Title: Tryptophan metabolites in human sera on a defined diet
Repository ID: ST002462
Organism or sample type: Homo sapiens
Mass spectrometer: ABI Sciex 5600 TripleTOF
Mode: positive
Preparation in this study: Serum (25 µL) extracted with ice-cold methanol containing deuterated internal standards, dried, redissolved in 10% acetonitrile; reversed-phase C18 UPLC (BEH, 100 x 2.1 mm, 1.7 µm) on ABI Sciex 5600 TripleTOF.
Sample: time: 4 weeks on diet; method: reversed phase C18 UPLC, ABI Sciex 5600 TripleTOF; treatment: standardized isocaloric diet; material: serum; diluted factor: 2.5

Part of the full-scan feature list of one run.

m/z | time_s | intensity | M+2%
125.118 | 9 | 7.1e1 | -
158.168 | 12 | 1.0e2 | -
55.012 | 14 | 1.7e2 | -
202.125 | 14 | 5.2e1 | -
142.098 | 19 | 4.3e1 | -
105.967 | 19 | 2.8e1 | -
341.136 | 21 | 2.7e2 | -
351.347 | 21 | 2.0e2 | -
197.932 | 21 | 1.4e2 | -
137.074 | 21 | 9.3e1 | -
246.889 | 21 | 8.9e1 | -
119.096 | 21 | 8.7e1 | -
190.126 | 21 | 8.6e1 | -
140.973 | 21 | 6.1e1 | -
124.086 | 21 | 5.8e1 | -
91.512 | 21 | 5.2e1 | -
206.970 | 21 | 4.9e1 | -
230.128 | 21 | 4.3e1 | -
123.090 | 21 | 4.0e1 | -
70.996 | 21 | 2.9e1 | -
162.012 | 23 | 1.2e2 | -
102.022 | 23 | 8.0e1 | -
167.095 | 23 | 7.6e1 | -
132.977 | 23 | 7.5e1 | -
98.068 | 23 | 6.9e1 | -
185.112 | 23 | 5.4e1 | -
88.082 | 23 | 4.8e1 | -
105.079 | 23 | 4.0e1 | -
273.200 | 23 | 3.7e1 | -
117.969 | 25 | 1.0e2 | -
271.294 | 25 | 1.0e2 | -
369.397 | 25 | 9.1e1 | -
234.971 | 25 | 7.9e1 | -
155.126 | 25 | 7.6e1 | -
160.980 | 25 | 6.9e1 | -
169.114 | 25 | 6.6e1 | -
168.082 | 25 | 5.9e1 | -
131.962 | 25 | 5.8e1 | -
172.150 | 25 | 5.3e1 | -
121.039 | 25 | 3.8e1 | -
125.978 | 28 | 5.5e1 | -
286.956 | 28 | 5.4e1 | -
158.018 | 28 | 5.4e1 | -
84.003 | 28 | 5.0e1 | -
171.166 | 28 | 4.4e1 | -
215.995 | 30 | 1.1e2 | -
153.071 | 30 | 8.7e1 | -
104.017 | 30 | 8.3e1 | -
83.091 | 30 | 6.5e1 | -
131.942 | 30 | 5.7e1 | -
90.514 | 30 | 5.1e1 | -
159.060 | 30 | 4.5e1 | -
242.284 | 30 | 4.4e1 | -
166.104 | 32 | 5.9e1 | -
152.087 | 35 | 1.4e2 | -
188.078 | 35 | 8.4e1 | -
82.020 | 37 | 7.4e2 | -
84.966 | 37 | 6.3e2 | -
67.026 | 37 | 3.0e2 | -
158.132 | 37 | 7.9e1 | -
159.164 | 37 | 5.0e1 | -
198.102 | 37 | 4.6e1 | -
186.131 | 37 | 4.5e1 | -
115.048 | 37 | 4.5e1 | -
112.050 | 37 | 3.9e1 | -
112.016 | 39 | 7.2e2 | -
182.982 | 39 | 3.0e2 | -
125.998 | 39 | 1.9e2 | -
175.056 | 39 | 1.5e2 | -
188.197 | 39 | 1.3e2 | -
367.344 | 39 | 1.3e2 | -
155.122 | 39 | 1.3e2 | -
239.265 | 39 | 6.4e1 | -
116.081 | 42 | 6.9e2 | -
275.924 | 42 | 4.2e2 | -
225.282 | 42 | 3.0e2 | -
115.097 | 42 | 1.7e2 | -
223.087 | 42 | 1.3e2 | -
146.179 | 42 | 1.1e2 | -
383.338 | 42 | 8.3e1 | -
163.054 | 42 | 3.6e1 | -
335.166 | 44 | 7.3e2 | -
492.945 | 44 | 3.9e2 | -
161.145 | 44 | 3.6e2 | -
410.968 | 44 | 3.0e2 | -
381.070 | 44 | 2.6e2 | -
287.104 | 44 | 2.4e2 | -
478.964 | 44 | 1.9e2 | -
389.329 | 44 | 1.8e2 | -
203.171 | 44 | 1.2e2 | -
253.207 | 44 | 4.6e1 | -
413.317 | 46 | 5.6e2 | -
395.088 | 46 | 5.1e2 | -
449.067 | 46 | 4.0e2 | -
214.080 | 46 | 2.6e2 | -
343.066 | 46 | 2.5e2 | -
421.324 | 46 | 1.7e2 | -
351.142 | 46 | 1.6e2 | -
393.134 | 46 | 1.2e2 | -
233.121 | 46 | 1.2e2 | -
239.114 | 46 | 1.2e2 | -
275.194 | 46 | 8.8e1 | -
289.957 | 46 | 7.4e1 | -
259.095 | 48 | 2.6e2 | -
268.059 | 48 | 2.1e2 | -
211.165 | 48 | 7.5e1 | -
226.265 | 53 | 5.2e2 | -
404.052 | 53 | 4.7e2 | -
379.950 | 53 | 4.7e2 | -
472.049 | 53 | 4.6e2 | -
192.097 | 53 | 4.0e2 | -
328.094 | 53 | 3.5e2 | -
235.083 | 53 | 3.3e2 | -
122.936 | 53 | 2.4e2 | -
207.073 | 53 | 2.4e2 | -
158.483 | 53 | 2.2e2 | -
108.958 | 53 | 2.1e2 | -
216.037 | 53 | 1.5e2 | -
90.702 | 53 | 1.4e2 | -
371.076 | 53 | 1.2e2 | -
190.932 | 53 | 1.2e2 | -
183.129 | 53 | 1.1e2 | -
124.934 | 53 | 7.2e1 | -
185.117 | 58 | 2.7e2 | -
273.113 | 60 | 1.2e2 | -
145.064 | 62 | 3.4e2 | -
219.072 | 62 | 3.2e2 | -
204.109 | 62 | 2.7e2 | -
341.139 | 62 | 2.6e2 | -
215.162 | 62 | 2.0e2 | -
355.110 | 62 | 1.8e2 | -
148.111 | 65 | 5.9e2 | -
97.036 | 65 | 4.6e2 | -
127.050 | 65 | 3.1e2 | -
200.150 | 65 | 2.6e2 | -
188.114 | 65 | 1.4e2 | -
68.016 | 67 | 5.9e2 | -
69.038 | 67 | 4.4e2 | -
96.969 | 67 | 4.0e2 | -
158.976 | 67 | 3.8e2 | -
130.978 | 67 | 3.6e2 | -
85.035 | 67 | 3.5e2 | -
142.099 | 67 | 3.5e2 | -
129.067 | 67 | 2.6e2 | -
99.052 | 67 | 2.2e2 | -
111.053 | 67 | 2.0e2 | -
139.052 | 67 | 1.6e2 | -
83.056 | 67 | 1.5e2 | -
353.359 | 67 | 1.3e2 | -
109.039 | 67 | 9.6e1 | -
88.045 | 67 | 8.0e1 | -
56.052 | 69 | 5.2e2 | -
102.063 | 69 | 4.9e2 | -
170.134 | 69 | 1.7e2 | -
153.070 | 69 | 8.7e1 | -
62.994 | 71 | 6.8e2 | -
78.783 | 71 | 4.7e2 | -
91.062 | 74 | 7.1e2 | -
113.045 | 74 | 6.1e2 | -
95.057 | 74 | 5.7e2 | -
313.181 | 74 | 3.5e2 | -
152.073 | 74 | 2.7e2 | -
159.042 | 74 | 2.6e2 | -
391.329 | 74 | 2.6e2 | -
102.100 | 74 | 2.0e2 | -
371.360 | 74 | 1.3e2 | -
107.058 | 74 | 6.7e1 | -
274.124 | 76 | 5.3e2 | -
154.101 | 76 | 2.7e2 | -
96.052 | 76 | 2.0e2 | -
133.942 | 76 | 1.9e2 | -
243.112 | 76 | 1.2e2 | -
85.837 | 76 | 1.1e2 | -
194.978 | 76 | 8.3e1 | -
119.097 | 76 | 3.7e1 | -
215.040 | 78 | 7.0e2 | -
186.078 | 78 | 6.4e2 | -
256.997 | 78 | 3.2e2 | -
241.280 | 78 | 2.3e2 | -
351.347 | 78 | 2.2e2 | -
129.030 | 78 | 2.1e2 | -
297.292 | 78 | 1.9e2 | -
195.138 | 78 | 1.4e2 | -
120.091 | 78 | 1.2e2 | -
143.046 | 78 | 7.8e1 | -
171.098 | 85 | 8.5e1 | -
167.124 | 85 | 4.6e1 | -
176.111 | 85 | 4.4e1 | -
100.084 | 88 | 3.2e2 | -
110.070 | 88 | 2.9e2 | -
258.993 | 88 | 2.3e2 | -
284.132 | 88 | 2.1e2 | -
180.123 | 88 | 1.7e2 | -
176.085 | 88 | 1.5e2 | -
169.114 | 88 | 1.5e2 | -
271.295 | 88 | 1.5e2 | -
193.143 | 88 | 1.4e2 | -
187.085 | 88 | 1.3e2 | -
158.133 | 88 | 1.2e2 | -
188.148 | 88 | 1.2e2 | -
139.125 | 88 | 1.1e2 | -
168.119 | 88 | 1.1e2 | -
163.128 | 88 | 1.1e2 | -
199.190 | 88 | 1.0e2 | -
169.136 | 88 | 9.0e1 | -
156.118 | 88 | 8.7e1 | -
193.177 | 88 | 7.4e1 | -
154.063 | 88 | 6.9e1 | -
253.207 | 88 | 6.5e1 | -
189.977 | 88 | 6.4e1 | -
201.107 | 88 | 6.1e1 | -
179.124 | 88 | 5.3e1 | -
122.072 | 88 | 4.4e1 | -
212.114 | 88 | 4.3e1 | -
105.043 | 88 | 3.4e1 | -
225.283 | 90 | 5.3e2 | -
114.065 | 90 | 1.4e2 | -
169.212 | 90 | 1.1e2 | -
81.039 | 90 | 7.7e1 | -
109.075 | 90 | 4.8e1 | -
56.014 | 90 | 3.3e1 | -
79.059 | 90 | 3.3e1 | -
129.081 | 92 | 7.6e2 | -
231.110 | 92 | 5.9e2 | -
279.126 | 92 | 5.4e2 | -
219.197 | 92 | 5.1e2 | -
149.107 | 92 | 4.9e2 | -
295.192 | 92 | 4.7e2 | -
391.332 | 92 | 4.3e2 | -
149.038 | 92 | 4.1e2 | -
381.321 | 92 | 4.0e2 | -
181.071 | 92 | 4.0e2 | -
383.341 | 92 | 3.6e2 | -
123.065 | 92 | 3.6e2 | -
150.944 | 92 | 3.4e2 | -
145.063 | 92 | 3.3e2 | -
239.263 | 92 | 3.2e2 | -
115.096 | 92 | 2.8e2 | -
158.097 | 92 | 2.6e2 | -
126.066 | 92 | 2.6e2 | -
186.132 | 92 | 2.5e2 | -
316.173 | 92 | 2.4e2 | -
220.205 | 92 | 2.4e2 | -
155.121 | 92 | 2.3e2 | -
153.142 | 92 | 2.3e2 | -
358.243 | 92 | 2.2e2 | -
351.346 | 92 | 2.1e2 | -
123.092 | 92 | 2.0e2 | -
202.128 | 92 | 2.0e2 | -
159.128 | 92 | 1.7e2 | -
146.951 | 92 | 1.7e2 | -
98.068 | 92 | 1.6e2 | -
113.117 | 92 | 1.5e2 | -
141.178 | 92 | 1.4e2 | -
192.122 | 92 | 1.3e2 | -
190.126 | 92 | 1.3e2 | -
97.037 | 92 | 1.2e2 | -
162.094 | 92 | 1.2e2 | -
279.191 | 92 | 1.1e2 | -
99.126 | 92 | 1.1e2 | -
147.128 | 92 | 1.1e2 | -
234.116 | 92 | 1.0e2 | -
125.927 | 92 | 1.0e2 | -
138.105 | 92 | 9.4e1 | -
184.115 | 92 | 9.3e1 | -
101.032 | 92 | 9.2e1 | -
101.068 | 92 | 9.2e1 | -
100.121 | 92 | 9.2e1 | -
107.095 | 92 | 7.1e1 | -
185.060 | 92 | 6.2e1 | -
167.052 | 92 | 5.9e1 | -
159.060 | 92 | 5.8e1 | -
146.074 | 92 | 5.5e1 | -
139.016 | 94 | 1.4e2 | -
129.030 | 94 | 7.6e1 | -
352.354 | 97 | 7.1e2 | -
136.052 | 97 | 5.8e2 | -
371.148 | 97 | 5.2e2 | -
132.079 | 97 | 3.3e2 | -
235.194 | 97 | 3.0e2 | -
384.351 | 97 | 2.7e2 | -
215.038 | 97 | 2.5e2 | -
185.112 | 97 | 2.5e2 | -
194.138 | 97 | 2.3e2 | -
102.100 | 97 | 1.7e2 | -
297.292 | 97 | 1.7e2 | -
219.126 | 97 | 1.6e2 | -
369.362 | 97 | 1.6e2 | -
109.110 | 97 | 1.3e2 | -
270.309 | 97 | 1.2e2 | -
172.114 | 97 | 1.2e2 | -
257.277 | 97 | 1.2e2 | -
281.082 | 97 | 1.1e2 | -
131.097 | 97 | 1.0e2 | -
188.110 | 97 | 9.9e1 | -
75.049 | 97 | 9.4e1 | -
255.261 | 97 | 8.7e1 | -
81.076 | 97 | 8.1e1 | -
99.088 | 97 | 7.2e1 | -
97.073 | 97 | 6.2e1 | -
142.064 | 97 | 4.3e1 | -
138.068 | 99 | 9.9e1 | -
166.102 | 99 | 7.1e1 | -
208.119 | 99 | 4.9e1 | -
154.065 | 104 | 8.7e1 | -
153.106 | 104 | 3.8e1 | -
192.179 | 106 | 9.7e1 | -
137.109 | 106 | 9.3e1 | -
90.061 | 106 | 9.1e1 | -
123.129 | 106 | 7.5e1 | -
235.121 | 106 | 6.8e1 | -
171.165 | 106 | 5.3e1 | -
170.116 | 108 | 5.7e1 | -
129.081 | 111 | 5.5e2 | -
235.194 | 111 | 2.4e2 | -
107.915 | 111 | 1.9e2 | -
146.095 | 111 | 1.5e2 | -
121.075 | 111 | 1.4e2 | -
114.101 | 111 | 1.1e2 | -
135.092 | 111 | 1.1e2 | -
134.083 | 111 | 1.1e2 | -
159.060 | 111 | 9.6e1 | -
167.123 | 111 | 9.4e1 | -
168.119 | 111 | 9.0e1 | -
159.131 | 111 | 8.0e1 | -
100.121 | 111 | 6.4e1 | -
189.145 | 111 | 6.1e1 | -
119.097 | 111 | 5.8e1 | -
184.152 | 111 | 5.2e1 | -
186.170 | 111 | 5.2e1 | -
242.282 | 111 | 4.9e1 | -
127.087 | 111 | 3.8e1 | -
233.183 | 113 | 7.4e2 | -
271.124 | 113 | 2.0e2 | -
85.035 | 113 | 1.8e2 | -
235.196 | 113 | 8.9e1 | -
135.057 | 113 | 8.6e1 | -
211.131 | 113 | 5.9e1 | -
163.092 | 113 | 5.8e1 | -
188.112 | 113 | 5.6e1 | -
165.083 | 113 | 5.6e1 | -
108.054 | 113 | 5.3e1 | -
185.171 | 113 | 5.1e1 | -
73.069 | 113 | 4.0e1 | -
269.314 | 113 | 3.8e1 | -
160.150 | 113 | 3.6e1 | -
109.084 | 113 | 3.2e1 | -
371.147 | 115 | 1.5e2 | -
271.295 | 115 | 1.2e2 | -
152.086 | 115 | 9.3e1 | -
95.093 | 115 | 9.1e1 | -
215.150 | 115 | 8.3e1 | -
158.169 | 115 | 7.2e1 | -
141.108 | 115 | 7.1e1 | -
256.293 | 115 | 6.5e1 | -
111.126 | 115 | 5.4e1 | -
171.083 | 115 | 5.4e1 | -
367.193 | 117 | 4.9e2 | -
341.135 | 117 | 2.1e2 | -
279.126 | 117 | 2.0e2 | -
166.105 | 117 | 7.5e1 | -
197.149 | 117 | 6.3e1 | -
175.130 | 117 | 5.0e1 | -
115.049 | 117 | 4.8e1 | -
168.912 | 117 | 3.8e1 | -
221.211 | 117 | 3.7e1 | -
108.921 | 117 | 3.1e1 | -
145.046 | 120 | 5.9e2 | -
148.947 | 120 | 5.9e2 | -
133.942 | 120 | 4.4e2 | -
131.942 | 120 | 4.0e2 | -
183.070 | 120 | 3.9e2 | -
144.115 | 120 | 2.9e2 | -
155.098 | 120 | 2.8e2 | -
219.198 | 120 | 2.7e2 | -
135.939 | 120 | 2.3e2 | -
166.916 | 120 | 1.9e2 | -
184.118 | 120 | 1.8e2 | -
355.153 | 120 | 1.7e2 | -
184.079 | 120 | 1.7e2 | -
285.857 | 120 | 1.6e2 | -
111.054 | 120 | 1.3e2 | -
112.086 | 120 | 1.3e2 | -
178.942 | 120 | 1.3e2 | -
126.066 | 120 | 1.3e2 | -
113.142 | 120 | 1.2e2 | -
148.110 | 120 | 1.2e2 | -
156.080 | 120 | 1.2e2 | -
235.125 | 120 | 1.0e2 | -
137.935 | 120 | 1.0e2 | -
176.946 | 120 | 1.0e2 | -
148.056 | 120 | 1.0e2 | -
139.091 | 120 | 9.3e1 | -
180.084 | 120 | 9.1e1 | -
226.936 | 120 | 9.0e1 | -
384.349 | 120 | 8.9e1 | -
143.093 | 120 | 8.8e1 | -
90.911 | 120 | 8.7e1 | -
365.327 | 120 | 8.6e1 | -
169.103 | 120 | 8.4e1 | -
